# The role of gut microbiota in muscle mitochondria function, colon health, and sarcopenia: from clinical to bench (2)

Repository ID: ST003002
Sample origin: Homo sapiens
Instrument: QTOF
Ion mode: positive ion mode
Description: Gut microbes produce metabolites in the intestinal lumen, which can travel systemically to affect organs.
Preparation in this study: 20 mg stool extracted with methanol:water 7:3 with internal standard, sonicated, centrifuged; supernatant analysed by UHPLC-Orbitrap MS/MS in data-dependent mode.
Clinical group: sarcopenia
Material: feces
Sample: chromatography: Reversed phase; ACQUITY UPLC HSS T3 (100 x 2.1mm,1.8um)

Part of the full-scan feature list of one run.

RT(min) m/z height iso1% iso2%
10.21 363.311 3.2e2 - -
10.22 165.091 8.0e2 - -
10.22 455.332 2.8e2 - -
10.23 618.426 7.9e2 50 -
10.23 445.366 6.1e2 - -
10.23 336.310 4.3e2 - -
10.24 264.233 5.8e2 - -
10.25 591.313 4.5e2 - -
10.26 449.286 5.6e2 - -
10.26 475.342 2.9e2 - -
10.27 579.274 7.1e2 41 -
10.27 557.292 6.6e2 - -
10.27 158.964 4.5e2 - -
10.27 623.309 1.1e3 46 -
10.27 645.292 6.2e2 - -
10.28 614.483 3.1e2 - -
10.30 362.317 2.7e2 - -
10.33 447.347 4.7e2 - -
10.33 471.309 2.6e2 - -
10.34 469.328 1.1e3 48 -
10.34 429.330 9.2e2 - -
10.34 448.353 7.8e2 - -
10.34 431.351 7.1e2 - -
10.35 436.341 9.4e2 - -
10.37 426.345 3.6e2 - -
10.38 474.224 9.6e2 29 -
10.38 300.290 7.8e2 - -
10.38 387.288 4.2e2 - -
10.39 403.284 1.0e3 - -
10.39 404.290 7.9e2 - -
10.39 419.279 5.3e2 - -
10.41 89.060 3.3e2 - -
10.42 538.386 8.7e2 35 -
10.43 694.139 2.7e2 - -
10.46 618.426 7.9e2 - -
10.46 207.159 3.2e2 - -
10.47 550.256 9.1e2 41 -
10.47 223.206 4.9e2 - -
10.51 158.964 3.8e2 - -
10.52 702.534 9.0e2 - -
10.52 439.357 5.7e2 - -
10.52 319.224 3.4e2 - -
10.53 746.560 4.9e2 - -
10.56 290.247 7.3e2 - -
10.56 427.302 5.0e2 - -
10.56 663.461 5.1e2 - -
10.57 703.538 3.6e2 - -
10.57 429.335 3.6e2 - -
10.60 367.282 3.7e2 - -
10.60 319.224 2.8e2 - -
10.60 80.948 2.6e2 - -
10.61 396.253 4.5e2 - -
10.61 279.232 4.2e2 - -
10.61 374.303 4.2e2 - -
10.62 352.321 6.3e2 - -
10.62 441.335 5.9e2 - -
10.62 429.330 3.9e2 - -
10.62 576.416 3.4e2 - -
10.62 207.158 3.4e2 - -
10.63 659.512 6.2e2 - -
10.63 333.203 2.8e2 - -
10.64 619.435 9.7e2 31 -
10.64 326.305 7.9e2 - -
10.64 572.463 2.3e2 - -
10.65 618.426 9.9e2 - -
10.68 575.412 9.5e2 - -
10.68 488.364 6.3e2 - -
10.69 616.410 2.7e2 - -
10.70 602.431 3.3e2 - -
10.71 452.244 4.0e2 - -
10.71 484.410 3.3e2 - -
10.71 278.247 4.4e2 - -
10.72 660.292 7.7e2 39 -
10.72 239.148 5.8e2 - -
10.72 151.096 5.3e2 - -
10.73 444.339 8.0e2 - -
10.73 395.356 6.6e2 - -
10.73 283.175 4.4e2 - -
10.74 158.964 2.9e2 - -
10.76 561.371 4.0e2 - -
10.76 377.326 6.2e2 - -
10.77 422.269 8.0e2 - -
10.77 89.060 4.8e2 - -
10.78 350.326 7.9e2 - -
10.78 349.274 7.7e2 - -
10.78 389.266 7.2e2 - -
10.78 195.122 6.2e2 - -
10.80 355.281 7.9e2 - -
10.80 747.493 3.5e2 - -
10.81 417.299 7.2e2 - -
10.81 540.393 4.1e2 - -
10.84 207.158 2.8e2 - -
10.85 551.264 3.8e2 - -
10.85 228.129 3.2e2 - -
10.86 457.332 4.8e2 - -
10.89 599.408 6.9e2 - -
10.89 435.289 4.6e2 - -
10.89 959.566 3.8e2 - -
10.91 618.427 3.3e2 - -
10.92 228.129 2.3e2 - -
